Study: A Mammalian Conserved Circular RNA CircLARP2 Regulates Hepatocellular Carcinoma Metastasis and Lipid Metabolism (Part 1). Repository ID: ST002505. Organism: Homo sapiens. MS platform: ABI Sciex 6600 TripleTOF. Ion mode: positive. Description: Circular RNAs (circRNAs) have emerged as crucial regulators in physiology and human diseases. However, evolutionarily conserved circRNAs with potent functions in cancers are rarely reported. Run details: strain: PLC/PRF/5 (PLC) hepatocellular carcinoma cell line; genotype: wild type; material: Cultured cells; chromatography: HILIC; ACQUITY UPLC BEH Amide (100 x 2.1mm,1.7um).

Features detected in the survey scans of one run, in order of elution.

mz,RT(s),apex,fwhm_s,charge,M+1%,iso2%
822.7895,1071,1.9e7,5,1,58,-
848.8058,1071,1.8e7,8,1,69,22
694.6485,1071,1.6e7,6,1,45,-
523.5075,1071,1.2e7,6,1,40,-
1267.2026,1071,8.9e6,5,1,114,-
988.9232,1071,7.1e6,7,1,79,-
895.8073,1071,6.0e6,11,1,77,-
599.5025,1071,3.2e6,8,-,-,-
805.7626,1071,2.9e6,4,-,-,-
938.8507,1072,2.0e7,16,1,69,-
975.9126,1072,5.6e6,7,-,-,-
796.7736,1072,4.3e6,7,-,-,-
251.2000,1072,2.8e6,22,-,-,-
665.5861,1072,2.6e6,10,-,-,-
657.5807,1073,1.9e7,6,1,49,-
720.6643,1073,9.7e6,5,1,47,-
639.5694,1073,7.7e6,7,1,61,-
899.7447,1073,4.5e6,5,1,60,-
341.3044,1073,2.8e6,5,-,-,-
857.7552,1074,9.2e6,5,1,56,-
925.7608,1074,7.3e6,8,1,55,-
266.2836,1074,5.4e6,3,-,-,-
1032.8937,1074,5.4e6,4,1,53,-
921.8239,1074,5.3e6,7,1,77,-
962.9065,1074,4.7e6,6,1,83,-
699.6033,1074,3.9e6,5,-,-,-
949.8955,1074,3.5e6,7,-,-,-
725.6187,1074,3.4e6,4,-,-,-
1299.1744,1074,3.3e6,9,-,-,-
383.3301,1074,2.8e6,177,-,-,-
367.2837,1074,2.7e6,3,-,-,-
761.5870,1074,2.0e6,16,-,-,-
630.6170,1074,2.0e6,4,-,-,-
822.7508,1074,2.0e6,16,-,-,-
240.2681,1074,1.4e7,4,-,-,-
961.8182,1074,7.2e6,4,-,-,-
987.8334,1074,2.5e6,3,-,-,-
604.5974,1074,2.4e6,4,-,-,-
951.7752,1074,2.2e6,4,-,-,-
941.8685,1074,1.6e6,5,-,-,-
865.7610,1075,2.1e7,4,1,69,-
839.7452,1075,2.1e7,4,1,54,-
751.6346,1075,1.5e7,4,1,54,-
629.5494,1075,1.4e7,10,1,56,-
808.7739,1075,1.3e7,5,1,60,-
891.7761,1075,7.5e6,5,1,63,-
1307.2321,1075,5.3e6,3,1,92,42
1333.2482,1075,3.5e6,4,1,107,90
632.6313,1075,3.2e6,5,-,-,-
943.8062,1075,2.6e6,13,-,-,-
601.5538,1075,2.3e6,5,-,-,-
566.5214,1075,2.0e6,17,-,-,-
813.7291,1076,5.1e6,4,1,59,-
926.8525,1076,2.7e6,11,1,79,-
268.2994,1076,1.9e6,5,-,-,-
282.2785,1076,1.7e6,3,-,-,-
815.6983,1076,1.7e6,2,-,-,-
524.4744,1076,1.6e6,14,-,-,-
866.8142,1076,1.9e7,6,1,67,20
1008.8930,1076,1.2e7,7,1,78,-
338.3412,1076,3.2e6,193,-,-,-
602.5214,1076,3.2e6,10,-,-,-
664.4553,1076,2.7e6,4,-,-,-
656.5686,1076,2.3e6,11,-,-,-
772.6955,1077,2.1e7,4,1,69,19
923.8017,1077,1.8e7,6,1,58,17
972.8900,1077,1.7e7,5,1,54,-
1034.9089,1077,1.1e7,6,1,65,27
949.8172,1077,1.0e7,4,1,64,15
897.7848,1077,8.0e6,6,1,59,26
777.6511,1077,7.9e6,4,1,78,26
964.8670,1077,7.4e6,9,1,82,-
687.6030,1077,6.2e6,6,1,50,-
1060.9250,1077,5.5e6,8,1,68,-
565.5184,1077,5.4e6,9,-,-,-
824.7667,1077,2.2e6,19,-,-,-
1323.2538,1077,2.1e6,4,-,-,-
952.8673,1077,2.1e6,10,-,-,-
1034.9682,1077,2.0e6,3,-,-,-
871.7699,1077,1.3e6,3,-,-,-
645.5804,1078,2.2e7,4,1,56,17
591.5338,1078,2.0e7,9,1,42,-
916.8689,1078,1.5e7,8,1,55,-
617.5494,1078,1.5e7,8,1,50,-
593.5491,1078,1.5e7,7,1,43,-
893.7903,1078,1.2e7,7,1,62,-
617.5848,1078,1.1e7,6,1,44,-
871.8114,1078,1.0e7,5,1,66,24
1712.5681,1078,3.4e6,5,1,93,82
649.5904,1078,3.3e6,5,-,-,-
939.7757,1078,3.1e6,5,-,-,-
677.5484,1078,2.9e6,6,-,-,-
998.9064,1078,2.7e6,8,-,-,-
628.5375,1078,1.8e6,12,-,-,-
535.5078,1078,1.0e7,7,-,-,-
1681.5941,1078,8.7e6,4,1,102,55
1686.5474,1078,5.8e6,6,1,95,69
1708.6118,1078,3.9e6,5,-,-,-
307.2986,1078,2.5e6,5,-,-,-
970.8780,1079,1.9e7,6,1,73,-
